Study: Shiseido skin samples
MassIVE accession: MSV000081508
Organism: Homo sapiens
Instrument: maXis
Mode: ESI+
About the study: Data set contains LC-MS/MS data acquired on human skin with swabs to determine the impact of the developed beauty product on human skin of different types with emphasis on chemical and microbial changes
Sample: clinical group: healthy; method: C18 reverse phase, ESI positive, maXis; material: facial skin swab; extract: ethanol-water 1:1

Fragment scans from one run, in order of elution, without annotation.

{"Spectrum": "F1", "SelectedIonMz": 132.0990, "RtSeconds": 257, "peakList": [[100.0324, 100], [114.9164, 22]]}

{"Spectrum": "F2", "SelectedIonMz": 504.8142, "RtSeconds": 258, "peakList": [[80.0519, 20], [89.0573, 29], [103.0744, 38], [104.0764, 17], [133.0861, 100], [147.1046, 49], [155.0965, 17], [173.0219, 22], [177.1141, 58], [178.1188, 17], [218.0898, 25], [283.1723, 19], [294.3583, 23], [328.1697, 19], [371.8784, 33], [376.7435, 18], [408.9975, 17], [415.2461, 20], [470.8161, 17], [483.2409, 19], [502.2573, 17], [504.8159, 39]]}

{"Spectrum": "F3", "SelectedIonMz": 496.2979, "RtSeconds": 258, "peakList": [[103.0752, 22], [121.0990, 24], [133.0847, 100], [147.0989, 29], [148.1009, 40], [151.0821, 28], [162.1242, 25], [177.1145, 71], [179.1132, 31], [227.0676, 22], [239.1484, 26], [241.1610, 29], [253.1600, 25], [254.8959, 24], [259.9138, 23], [302.8831, 24], [330.8914, 24], [342.9144, 25], [393.0676, 35], [402.6711, 26], [407.2348, 28], [473.2697, 22]]}

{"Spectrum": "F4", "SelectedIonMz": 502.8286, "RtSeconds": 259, "peakList": [[89.0570, 44], [97.0287, 39], [117.0922, 78], [131.0564, 50], [133.0843, 100], [147.0998, 53], [166.0901, 37], [177.1111, 76], [184.1190, 43], [195.1181, 37], [218.8805, 42], [283.2463, 38], [299.0106, 49], [320.9136, 42], [321.9920, 38], [330.8514, 37], [332.8525, 37], [348.1459, 72], [361.1523, 49], [460.9235, 42], [487.8530, 40], [500.0036, 46]]}

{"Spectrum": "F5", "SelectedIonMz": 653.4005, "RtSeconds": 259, "peakList": [[103.0755, 7], [133.0852, 10], [137.0914, 9], [159.0971, 7], [199.1222, 8], [263.1466, 12], [283.1084, 7], [371.2233, 7], [417.1650, 7], [426.2013, 8], [438.2288, 7], [442.1482, 10], [484.8153, 8], [496.4482, 8], [537.2521, 10], [556.6779, 8], [582.9368, 7], [596.1861, 7], [648.8760, 7], [649.0351, 9], [651.3694, 9], [653.4052, 100]]}

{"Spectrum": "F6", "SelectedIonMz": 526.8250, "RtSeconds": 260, "peakList": [[89.0581, 67], [103.0761, 69], [117.0863, 91], [133.0823, 100], [174.1000, 60], [177.1089, 92], [177.1304, 56], [195.1114, 74], [253.1476, 59], [253.9108, 79], [291.1016, 59], [343.3733, 68], [353.2149, 59], [353.8399, 67], [371.0612, 71], [399.2966, 70], [429.0772, 72], [501.7798, 58], [502.6055, 61], [524.3430, 75], [525.2880, 70], [525.3130, 79]]}

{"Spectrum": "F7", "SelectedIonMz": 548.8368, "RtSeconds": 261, "peakList": [[103.0786, 92], [121.0827, 43], [133.0860, 100], [140.0955, 42], [147.1042, 40], [157.0434, 45], [162.1088, 47], [168.1046, 38], [177.1197, 47], [237.1447, 41], [239.1332, 38], [252.0307, 41], [261.1454, 49], [265.1705, 42], [283.2111, 42], [341.0615, 43], [349.1758, 39], [371.2029, 40], [414.0466, 50], [493.5150, 39], [531.5317, 39], [548.8379, 80]]}

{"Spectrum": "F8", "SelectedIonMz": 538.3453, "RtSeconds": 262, "peakList": [[103.0757, 100], [116.0772, 48], [117.0918, 55], [123.1109, 34], [131.1044, 56], [155.0992, 47], [235.1643, 43], [241.9976, 34], [276.1665, 36], [309.6748, 34], [329.0829, 38], [350.1046, 50], [407.9388, 48], [412.8131, 40], [413.0558, 35], [458.4988, 35], [469.8481, 33], [495.4488, 41], [496.9640, 41], [507.5041, 40], [521.0093, 40], [536.8118, 91]]}

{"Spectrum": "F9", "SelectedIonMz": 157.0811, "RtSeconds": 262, "peakList": [[120.9803, 6], [133.9777, 7], [142.8875, 8], [143.0523, 3], [146.0811, 7], [157.0834, 100]]}

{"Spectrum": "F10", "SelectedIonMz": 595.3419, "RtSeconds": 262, "peakList": [[87.0636, 9], [103.0743, 22], [133.0851, 27], [142.0851, 7], [147.0976, 12], [222.0563, 6], [233.0729, 7], [267.1827, 7], [378.8851, 7], [392.8651, 7], [426.7324, 9], [438.8242, 7], [470.4025, 9], [519.0248, 6], [565.3555, 7], [575.3427, 6], [592.8337, 11], [592.8734, 11], [592.9845, 6], [593.3159, 6], [593.3683, 10], [595.3477, 100]]}

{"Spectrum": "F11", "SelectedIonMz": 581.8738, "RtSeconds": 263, "peakList": [[89.0608, 25], [101.0607, 49], [103.0745, 100], [117.0901, 53], [133.0841, 31], [147.1019, 31], [169.0983, 32], [205.1420, 25], [206.1404, 51], [209.1264, 47], [213.1423, 25], [279.1819, 23], [303.1822, 30], [341.2235, 25], [359.8618, 26], [395.9921, 28], [399.3661, 34], [437.8249, 25], [441.8293, 30], [449.8677, 29], [562.9053, 25], [579.3699, 27]]}

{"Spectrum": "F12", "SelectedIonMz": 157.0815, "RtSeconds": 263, "peakList": [[101.9552, 5], [113.0356, 5], [133.9771, 13], [138.9895, 7], [157.0829, 100]]}

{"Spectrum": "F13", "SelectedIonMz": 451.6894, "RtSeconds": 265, "peakList": [[103.0733, 5], [172.9740, 6], [177.0038, 6], [186.9884, 7], [214.9861, 6], [217.1630, 7], [232.9973, 20], [249.0084, 6], [293.0183, 10], [311.0281, 20], [315.0082, 7], [325.0165, 6], [348.9992, 12], [367.0179, 18], [427.0330, 7], [431.1831, 24], [431.6869, 15], [432.2004, 7], [440.1878, 100], [440.6866, 51], [441.1911, 22], [441.7018, 6]]}

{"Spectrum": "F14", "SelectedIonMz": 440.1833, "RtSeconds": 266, "peakList": [[95.0853, 6], [103.0749, 19], [133.0918, 7], [158.0944, 7], [175.1500, 7], [189.1650, 6], [214.9832, 8], [223.0287, 6], [232.9956, 8], [235.1669, 6], [251.0060, 9], [264.1552, 6], [293.0202, 6], [303.8971, 7], [311.0247, 13], [335.0285, 6], [355.6794, 7], [357.2444, 6], [367.0174, 11], [431.1812, 12], [431.6834, 15], [440.1883, 100]]}

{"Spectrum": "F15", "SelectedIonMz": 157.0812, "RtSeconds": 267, "peakList": [[106.9649, 13], [157.0808, 100]]}

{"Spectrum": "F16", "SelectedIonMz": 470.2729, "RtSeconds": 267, "peakList": [[87.0440, 31], [89.0581, 38], [109.0733, 38], [117.0925, 92], [117.1109, 37], [129.0893, 40], [133.0899, 68], [147.1016, 59], [167.1538, 41], [173.1195, 35], [177.1144, 100], [180.1086, 37], [213.1142, 42], [218.1728, 32], [224.1257, 35], [246.1433, 36], [329.1882, 55], [372.3879, 41], [424.8181, 40], [445.0320, 44], [467.7624, 38], [468.2812, 82]]}

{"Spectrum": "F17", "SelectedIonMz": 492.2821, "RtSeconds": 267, "peakList": [[89.0645, 6], [103.0751, 44], [103.0972, 6], [104.0801, 5], [147.1004, 7], [161.1185, 6], [177.1115, 6], [184.1256, 9], [195.1138, 5], [214.9200, 6], [224.1369, 7], [224.1717, 7], [253.1722, 7], [268.0853, 6], [290.1755, 5], [359.1982, 6], [408.3646, 6], [429.3799, 5], [473.4170, 6], [489.2831, 13], [490.3112, 15], [492.2888, 100]]}

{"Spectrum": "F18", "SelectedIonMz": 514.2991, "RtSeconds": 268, "peakList": [[89.0587, 9], [103.0756, 23], [117.0885, 4], [133.0830, 9], [147.1009, 34], [187.1116, 5], [191.1259, 8], [206.1544, 4], [221.1422, 4], [253.1621, 4], [267.1774, 4], [267.8334, 3], [272.1072, 3], [275.1705, 4], [290.1567, 5], [291.1159, 3], [293.8972, 3], [462.9917, 3], [511.3065, 15], [511.8215, 11], [512.3224, 9], [514.3034, 100]]}

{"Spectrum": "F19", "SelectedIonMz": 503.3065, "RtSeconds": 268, "peakList": [[89.0581, 48], [101.0645, 20], [103.0752, 100], [117.0912, 53], [127.0592, 21], [131.0702, 17], [133.0835, 48], [147.0995, 87], [161.1140, 31], [175.0996, 15], [177.1090, 58], [191.1230, 23], [199.0939, 15], [221.1353, 24], [228.1638, 15], [283.1725, 20], [290.9064, 16], [323.2076, 36], [391.2437, 14], [417.2432, 15], [456.8337, 23], [501.7844, 16]]}

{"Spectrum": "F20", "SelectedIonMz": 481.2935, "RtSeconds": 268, "peakList": [[85.0681, 34], [103.0734, 100], [104.0786, 25], [117.0909, 51], [118.0915, 30], [133.0858, 38], [146.0926, 19], [147.0966, 17], [165.0984, 18], [175.1214, 23], [177.1111, 36], [187.1113, 19], [202.1255, 21], [243.1508, 16], [250.1150, 26], [267.1817, 28], [338.8344, 19], [374.8277, 21], [375.8189, 24], [446.8649, 23], [478.2799, 49], [479.3109, 22]]}

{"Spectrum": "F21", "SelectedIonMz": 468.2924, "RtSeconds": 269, "peakList": [[103.0740, 100], [133.0860, 70], [165.1113, 28], [239.0892, 24], [243.1184, 23], [261.1276, 22], [265.1547, 30], [322.8887, 36], [334.3128, 33], [350.8674, 29], [360.3833, 24], [369.7452, 24], [375.9196, 31], [388.8651, 27], [392.8237, 23], [393.8116, 34], [394.8239, 26], [422.1047, 25], [424.3136, 35], [437.2093, 25], [450.8503, 23], [464.9536, 27]]}

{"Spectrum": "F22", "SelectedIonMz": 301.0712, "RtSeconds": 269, "peakList": [[89.0577, 7], [126.0244, 8], [133.0823, 5], [133.8363, 2], [138.0419, 9], [207.0521, 7], [241.0840, 7], [262.8951, 2], [272.1301, 7], [281.9232, 9], [282.1206, 4], [283.1754, 5], [288.9185, 7], [301.0746, 100]]}

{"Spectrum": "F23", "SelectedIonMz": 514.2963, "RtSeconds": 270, "peakList": [[101.0253, 26], [103.0751, 67], [117.0800, 26], [122.0888, 25], [133.0892, 53], [133.1123, 25], [147.0956, 37], [177.1109, 100], [180.1088, 52], [187.1126, 28], [206.1393, 27], [209.1283, 61], [234.0693, 27], [246.1419, 30], [314.8636, 26], [326.2093, 33], [396.2844, 27], [399.1633, 26], [411.1373, 37], [477.2861, 27], [498.4952, 66], [512.3310, 73]]}

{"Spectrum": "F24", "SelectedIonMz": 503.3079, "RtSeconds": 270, "peakList": [[103.0752, 100], [117.0891, 55], [135.0966, 30], [147.1015, 92], [161.1155, 24], [161.1640, 29], [175.1127, 27], [191.1312, 29], [201.0427, 26], [205.1482, 36], [284.8667, 31], [299.8904, 27], [312.8670, 27], [320.8789, 23], [352.8718, 24], [361.1875, 25], [423.7756, 24], [429.8719, 32], [443.3400, 27], [448.2422, 26], [451.9954, 25], [498.5083, 38]]}

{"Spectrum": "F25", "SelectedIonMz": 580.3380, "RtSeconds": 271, "peakList": [[103.0753, 17], [117.0904, 6], [131.1061, 4], [133.0851, 4], [147.1010, 5], [161.1136, 3], [177.1145, 6], [191.0687, 3], [191.1253, 5], [199.0904, 3], [205.1395, 3], [215.1216, 4], [279.2031, 3], [303.8484, 3], [356.1875, 3], [507.4962, 3], [525.5410, 3], [558.1104, 3], [571.0556, 3], [577.8616, 17], [578.3674, 12], [580.3413, 100]]}

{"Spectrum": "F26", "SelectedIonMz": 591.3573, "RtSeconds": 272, "peakList": [[91.0629, 12], [103.0758, 72], [104.0768, 12], [117.0901, 49], [133.0855, 60], [147.0998, 100], [161.1188, 17], [165.1080, 16], [173.1173, 13], [177.1100, 23], [192.1276, 20], [205.1421, 15], [223.1567, 14], [253.1640, 18], [283.1763, 13], [284.1396, 12], [329.1889, 12], [443.8727, 14], [546.9022, 13], [559.8414, 16], [588.8935, 15], [589.3225, 34]]}

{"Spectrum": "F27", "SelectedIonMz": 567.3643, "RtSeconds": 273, "peakList": [[89.0621, 30], [103.0749, 92], [117.0914, 46], [133.0866, 46], [135.1001, 34], [147.1024, 100], [161.1170, 46], [178.1186, 33], [184.1223, 34], [221.1495, 34], [222.1413, 50], [229.0660, 28], [234.0694, 28], [266.1809, 34], [268.9454, 29], [425.2429, 38], [459.8119, 37], [501.3139, 28], [515.3044, 32], [547.5275, 37], [565.3245, 49], [565.8469, 50]]}

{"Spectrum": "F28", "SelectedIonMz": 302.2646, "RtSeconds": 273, "peakList": [[95.0838, 7], [183.1732, 10], [236.2360, 10], [246.2265, 6], [249.2201, 5], [264.2266, 8], [266.2461, 100], [267.2502, 22], [284.2564, 27], [285.2583, 9]]}

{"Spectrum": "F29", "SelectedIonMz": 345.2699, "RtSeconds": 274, "peakList": [[83.0491, 10], [146.0709, 11], [183.1155, 5], [198.0506, 5], [215.8850, 10], [226.2162, 100], [227.2121, 9], [248.1266, 12], [254.8722, 9], [260.9201, 10], [291.1300, 8], [312.7300, 17], [327.1977, 8], [340.8506, 4], [343.2139, 28], [345.2744, 63]]}

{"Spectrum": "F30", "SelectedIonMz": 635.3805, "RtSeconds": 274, "peakList": [[103.0740, 100], [104.0762, 18], [117.0897, 37], [133.0846, 21], [143.0835, 24], [147.1010, 99], [153.0991, 19], [161.1169, 31], [167.0999, 18], [217.1157, 19], [239.1304, 21], [243.1119, 23], [246.1421, 27], [263.1655, 14], [368.9571, 14], [414.7567, 16], [420.4448, 15], [527.6010, 16], [555.9994, 20], [577.9467, 15], [597.3453, 14], [633.3799, 17]]}

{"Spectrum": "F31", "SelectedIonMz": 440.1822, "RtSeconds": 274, "peakList": [[101.0583, 14], [103.0748, 13], [140.0936, 14], [175.1469, 13], [178.1259, 11], [183.1027, 11], [189.1678, 13], [199.0693, 14], [232.9963, 18], [240.9988, 12], [251.0296, 15], [293.0268, 12], [346.7836, 13], [349.0031, 14], [357.1194, 11], [367.0040, 18], [373.0291, 12], [400.2727, 12], [407.3237, 13], [431.1768, 18], [432.1803, 14], [440.1851, 100]]}

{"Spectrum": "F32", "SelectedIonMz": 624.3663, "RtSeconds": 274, "peakList": [[103.0775, 96], [107.0840, 29], [133.0858, 78], [147.0983, 64], [147.1294, 31], [158.0935, 32], [176.1337, 27], [177.1066, 43], [189.1074, 26], [206.1279, 27], [302.2654, 26], [308.8559, 26], [419.3104, 30], [438.3400, 26], [460.2737, 26], [495.3667, 29], [506.4496, 26], [577.1279, 29], [621.8935, 68], [622.0209, 100], [622.3514, 28], [622.3953, 47]]}

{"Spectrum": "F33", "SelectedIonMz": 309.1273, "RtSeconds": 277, "peakList": [[147.1045, 77], [191.1376, 50], [205.1162, 21], [215.0971, 64], [217.0715, 50], [221.0786, 87], [222.9283, 84], [223.9265, 64], [226.9677, 72], [241.8951, 100], [263.0758, 26], [263.1321, 71], [267.0764, 40], [269.9143, 70], [289.1122, 35], [292.9007, 48], [292.9302, 48], [299.9004, 78], [301.9035, 66], [307.1642, 69]]}

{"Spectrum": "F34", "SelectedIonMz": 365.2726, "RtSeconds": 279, "peakList": [[95.0836, 44], [109.1132, 34], [118.0938, 46], [126.0567, 30], [167.0679, 29], [170.9550, 36], [233.0856, 59], [235.0435, 29], [240.2245, 71], [243.1438, 33], [251.0804, 45], [270.1842, 32], [291.0038, 36], [305.1268, 43], [307.1842, 35], [307.2729, 100], [321.1236, 40], [321.2955, 31], [322.1158, 35], [329.1554, 38], [333.9815, 41], [363.2415, 35]]}

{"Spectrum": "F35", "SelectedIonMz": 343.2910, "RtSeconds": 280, "peakList": [[240.2308, 100], [241.2344, 11], [343.2932, 17]]}

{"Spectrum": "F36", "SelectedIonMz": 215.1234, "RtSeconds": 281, "peakList": [[104.0508, 10], [105.0552, 100], [106.0579, 22], [121.0530, 19], [123.0572, 9], [157.0860, 14], [158.0212, 10], [202.1270, 18]]}

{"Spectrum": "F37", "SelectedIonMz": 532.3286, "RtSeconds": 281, "peakList": [[89.0600, 42], [102.0658, 13], [103.0741, 100], [117.0892, 40], [133.0888, 17], [147.1014, 66], [148.1037, 13], [161.1174, 60], [177.1124, 34], [178.1136, 35], [199.0919, 16], [290.8974, 14], [315.1668, 13], [324.2060, 14], [327.8743, 13], [387.2273, 12], [443.2757, 13], [447.2517, 13], [498.4936, 27], [516.4989, 24], [529.3267, 13], [530.2870, 37]]}

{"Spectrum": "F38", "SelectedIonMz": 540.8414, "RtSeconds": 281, "peakList": [[103.0757, 100], [104.0811, 18], [117.0924, 47], [133.0893, 29], [139.0775, 20], [147.1009, 64], [161.1169, 32], [180.1004, 17], [202.1263, 22], [212.0991, 19], [231.1305, 18], [235.1447, 17], [235.9107, 17], [272.9160, 20], [289.1970, 28], [323.2050, 27], [361.2338, 20], [375.2151, 17], [392.1758, 23], [429.3392, 19], [506.9743, 19], [540.8362, 87]]}

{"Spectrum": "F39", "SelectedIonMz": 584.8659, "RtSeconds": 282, "peakList": [[89.0666, 13], [101.0579, 16], [103.0759, 100], [117.0908, 62], [133.0822, 33], [147.1007, 30], [148.1016, 17], [151.0861, 11], [169.1158, 14], [177.1108, 17], [191.1258, 27], [206.1513, 11], [221.1438, 14], [237.1715, 11], [315.8459, 13], [475.7639, 12], [491.7646, 12], [517.7824, 14], [532.7116, 13], [582.4100, 24], [582.8961, 21], [584.8737, 65]]}

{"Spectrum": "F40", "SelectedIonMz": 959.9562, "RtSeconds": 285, "peakList": [[83.0522, 16], [199.0965, 15], [211.1370, 13], [272.1198, 8], [285.0340, 9], [295.1527, 14], [443.0331, 16], [499.1242, 15], [531.6876, 15], [609.2442, 10], [622.8242, 10], [647.1429, 14], [713.5405, 20], [734.8241, 8], [780.6105, 8], [809.7614, 12], [825.6288, 9], [843.6495, 9], [860.6584, 8], [874.5649, 14], [956.5421, 12], [959.9633, 100]]}

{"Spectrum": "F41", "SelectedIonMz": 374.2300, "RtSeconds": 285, "peakList": [[107.1174, 3], [121.0635, 3], [160.9872, 13], [162.9881, 4], [206.0423, 2], [233.0801, 3], [248.1429, 3], [276.9135, 3], [285.8308, 5], [327.1758, 5], [330.9391, 3], [335.9124, 4], [341.1002, 4], [352.8694, 3], [355.2509, 3], [355.8906, 3], [358.1447, 3], [358.2545, 4], [359.2382, 3], [367.9952, 2], [372.2052, 2], [374.2328, 100]]}

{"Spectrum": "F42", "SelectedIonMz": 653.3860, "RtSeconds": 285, "peakList": [[103.0767, 25], [117.0884, 20], [134.0917, 8], [147.0923, 17], [175.0927, 8], [195.1096, 8], [276.1480, 9], [292.8345, 8], [305.1697, 8], [306.2132, 12], [328.3958, 10], [350.0682, 10], [493.0779, 8], [493.3939, 8], [519.2847, 9], [585.3796, 8], [605.8481, 11], [632.2256, 9], [637.3279, 10], [650.9143, 25], [651.4221, 21], [653.3906, 100]]}

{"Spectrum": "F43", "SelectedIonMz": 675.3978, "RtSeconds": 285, "peakList": [[103.0766, 18], [117.0910, 7], [134.1069, 8], [147.0946, 6], [177.1066, 7], [191.1271, 11], [206.1259, 6], [281.1872, 6], [343.1640, 7], [372.8445, 7], [491.6996, 7], [498.9019, 6], [501.7872, 6], [536.7917, 7], [548.2819, 7], [549.5914, 7], [551.2947, 6], [601.7221, 6], [665.6034, 12], [672.8835, 6], [673.4354, 18], [675.3993, 100]]}

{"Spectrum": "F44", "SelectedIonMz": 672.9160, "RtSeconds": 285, "peakList": [[87.0455, 70], [103.0746, 100], [117.0875, 77], [134.0907, 54], [148.1005, 82], [187.1089, 75], [210.1328, 64], [223.1494, 54], [301.0915, 63], [326.1150, 72], [329.1487, 62], [425.1695, 67], [453.2976, 54], [478.3373, 85], [515.2967, 58], [517.2468, 61], [566.7734, 57], [594.9408, 64], [598.2507, 83], [635.3814, 99], [665.0925, 80], [670.6024, 57]]}

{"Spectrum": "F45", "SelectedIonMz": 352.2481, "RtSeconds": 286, "peakList": [[167.1093, 15], [169.0155, 9], [184.0582, 12], [214.2522, 16], [271.0359, 7], [280.1474, 13], [290.8861, 7], [293.8552, 7], [296.8689, 8], [334.8672, 12], [350.1869, 9], [352.2517, 100]]}

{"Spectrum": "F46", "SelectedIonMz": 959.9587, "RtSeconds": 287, "peakList": [[161.0945, 5], [353.8926, 10], [410.1383, 6], [424.2321, 6], [517.9451, 8], [533.2764, 7], [627.3335, 10], [695.2531, 5], [713.6538, 6], [762.1273, 6], [782.6792, 8], [803.6838, 5], [840.6791, 5], [841.7649, 6], [848.9138, 5], [856.8049, 4], [890.6571, 4], [899.5291, 9], [939.3733, 8], [950.8728, 4], [957.9926, 5], [959.9689, 100]]}

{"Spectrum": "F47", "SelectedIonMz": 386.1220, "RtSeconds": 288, "peakList": [[156.0310, 11], [185.0835, 18], [201.0386, 15], [215.0900, 11], [229.1036, 25], [230.1181, 14], [231.1279, 16], [236.8658, 14], [272.8868, 11], [297.8999, 12], [332.8542, 14], [333.1454, 11], [338.9750, 13], [340.6664, 12], [348.9268, 12], [350.9016, 17], [358.9047, 14], [362.8923, 13], [369.1525, 11], [378.2579, 12], [378.3638, 11], [386.1274, 100]]}

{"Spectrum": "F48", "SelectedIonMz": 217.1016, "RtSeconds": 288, "peakList": [[214.9733, 2], [214.9989, 2], [215.0194, 7], [217.1053, 100]]}

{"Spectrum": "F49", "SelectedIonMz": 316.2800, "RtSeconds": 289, "peakList": [[214.2165, 4], [250.2509, 11], [262.2532, 5], [263.2366, 4], [278.2447, 6], [280.2630, 100], [281.2638, 22], [298.2729, 21], [299.2724, 4], [316.2840, 16]]}

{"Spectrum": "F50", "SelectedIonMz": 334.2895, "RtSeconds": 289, "peakList": [[97.0271, 26], [199.0618, 24], [202.1114, 44], [211.0632, 23], [224.2318, 14], [281.2588, 25], [298.2652, 50], [308.9142, 13], [316.2798, 100], [317.2804, 14], [317.9801, 26], [319.2879, 22], [324.8931, 5]]}

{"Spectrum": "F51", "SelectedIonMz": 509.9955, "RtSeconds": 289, "peakList": [[109.1013, 18], [243.1373, 25], [254.1280, 17], [268.1486, 31], [271.1965, 18], [319.9261, 20], [377.2196, 17], [395.9857, 20], [436.9961, 18], [441.1627, 21], [453.9509, 20], [465.8801, 18], [494.1347, 18], [494.8000, 18], [498.4865, 48], [498.9853, 21], [499.4998, 26], [506.8018, 100], [507.3053, 47], [507.4930, 99], [508.0059, 51], [508.3150, 26]]}

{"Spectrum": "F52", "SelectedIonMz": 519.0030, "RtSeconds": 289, "peakList": [[89.0604, 43], [93.0765, 32], [117.0902, 100], [147.0994, 41], [148.1007, 36], [175.1481, 32], [177.1097, 33], [203.1414, 34], [221.1352, 32], [223.7559, 43], [231.1333, 67], [249.0144, 37], [346.9901, 39], [399.9868, 44], [410.8405, 42], [425.7262, 34], [428.2903, 35], [476.7781, 34], [498.4978, 52], [498.6515, 33], [508.0115, 38], [512.5570, 35]]}

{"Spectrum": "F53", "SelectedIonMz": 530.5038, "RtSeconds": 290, "peakList": [[87.0418, 6], [103.0798, 8], [131.1121, 4], [156.0835, 5], [178.1147, 4], [185.0804, 4], [188.1116, 6], [205.1469, 4], [302.3611, 5], [317.2069, 4], [359.8651, 5], [359.9559, 4], [395.4859, 5], [402.1767, 4], [433.9818, 6], [498.9967, 5], [507.4948, 10], [512.9937, 4], [519.5161, 5], [528.0228, 7], [528.3218, 100], [528.8228, 48]]}

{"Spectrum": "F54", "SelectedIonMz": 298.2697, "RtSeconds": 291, "peakList": [[194.9111, 17], [197.1879, 14], [199.2020, 16], [211.0893, 14], [217.0324, 22], [234.9081, 8], [243.1418, 18], [245.8903, 19], [250.2552, 16], [260.2395, 17], [261.2553, 10], [271.1878, 9], [279.2418, 14], [280.2639, 100], [281.1584, 30], [283.1598, 13], [284.0944, 5], [284.3567, 4], [288.9727, 8], [293.0443, 13], [296.1831, 9], [296.2601, 24]]}

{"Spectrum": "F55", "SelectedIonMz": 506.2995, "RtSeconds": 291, "peakList": [[103.0749, 100], [117.0893, 41], [145.1216, 12], [147.1014, 57], [161.1154, 13], [174.0679, 12], [175.1360, 17], [199.0890, 13], [205.1448, 24], [216.1305, 25], [221.1338, 12], [223.1584, 17], [257.8893, 13], [297.1849, 16], [335.1904, 12], [391.1887, 15], [458.9560, 12], [479.2775, 14], [503.2971, 19], [503.7892, 17], [503.8343, 27], [504.2966, 15]]}

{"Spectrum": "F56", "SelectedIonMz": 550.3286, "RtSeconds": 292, "peakList": [[87.0440, 2], [103.0756, 19], [117.0896, 8], [131.0903, 2], [133.0870, 2], [147.1020, 7], [161.1120, 3], [177.1131, 4], [191.1283, 4], [205.1426, 3], [249.1746, 2], [253.1474, 2], [285.1766, 2], [326.7245, 2], [417.2412, 2], [535.3117, 2], [547.3239, 10], [547.8520, 9], [547.9836, 2], [548.0557, 2], [548.3540, 7], [550.3319, 100]]}

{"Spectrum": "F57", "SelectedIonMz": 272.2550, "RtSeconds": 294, "peakList": [[104.0725, 17], [134.9964, 15], [187.9048, 27], [194.9103, 9], [197.0040, 13], [202.9579, 23], [211.2050, 6], [216.9456, 20], [219.0444, 6], [224.2374, 17], [224.2591, 10], [225.2346, 12], [234.9509, 19], [243.0727, 18], [248.9411, 16], [254.2470, 100], [254.9604, 18], [255.2437, 14], [272.2582, 92]]}

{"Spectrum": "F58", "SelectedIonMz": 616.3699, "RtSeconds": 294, "peakList": [[89.0573, 3], [103.0746, 21], [117.0902, 9], [133.0851, 8], [147.0991, 13], [148.1062, 4], [161.1126, 8], [165.1036, 3], [173.0965, 3], [175.0977, 4], [177.1127, 11], [179.1305, 3], [191.1206, 3], [238.1499, 2], [239.1462, 3], [327.2022, 3], [385.2407, 3], [521.3275, 3], [613.3690, 8], [613.8957, 21], [614.3947, 18], [616.3698, 100]]}

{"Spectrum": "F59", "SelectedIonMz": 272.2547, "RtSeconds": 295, "peakList": [[106.0890, 12], [133.0163, 14], [175.9389, 10], [195.9283, 22], [204.9780, 13], [215.0574, 12], [232.1083, 19], [236.2352, 15], [252.9817, 3], [254.2471, 69], [255.2537, 18], [267.9442, 17], [272.2568, 100]]}

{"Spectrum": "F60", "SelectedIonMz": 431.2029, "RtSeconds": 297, "peakList": [[103.0620, 10], [107.0865, 11], [118.0831, 9], [133.0635, 76], [134.0692, 14], [161.1129, 14], [201.0407, 13], [206.1351, 11], [233.0765, 12], [267.1259, 10], [279.0958, 14], [297.1310, 100], [337.1669, 9], [350.1310, 10], [366.3042, 11], [368.8763, 16], [381.9448, 20], [393.8653, 14], [396.8612, 16], [398.1285, 10], [413.2787, 13], [424.2207, 11]]}

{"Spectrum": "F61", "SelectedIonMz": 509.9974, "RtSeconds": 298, "peakList": [[95.0080, 17], [118.0969, 18], [171.0167, 12], [177.1143, 15], [181.1406, 14], [248.9154, 12], [257.1081, 23], [312.9692, 13], [345.2310, 12], [362.9635, 14], [366.3487, 14], [418.4476, 13], [429.3381, 14], [431.9326, 14], [433.9454, 20], [483.9308, 22], [498.4911, 45], [498.5585, 14], [502.8128, 13], [507.4981, 100], [507.8082, 14], [507.9920, 21]]}

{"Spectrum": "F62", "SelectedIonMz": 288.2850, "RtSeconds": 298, "peakList": [[175.0188, 12], [202.0529, 11], [202.0978, 9], [206.8888, 5], [224.8945, 11], [226.9355, 3], [227.2239, 16], [232.1505, 9], [233.9162, 20], [245.0300, 13], [255.2483, 14], [268.8920, 3], [286.2736, 7], [288.2876, 100]]}

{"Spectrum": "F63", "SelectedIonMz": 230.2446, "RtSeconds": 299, "peakList": [[83.0866, 1], [212.2329, 1], [213.2398, 1], [228.2337, 1], [230.2466, 100]]}
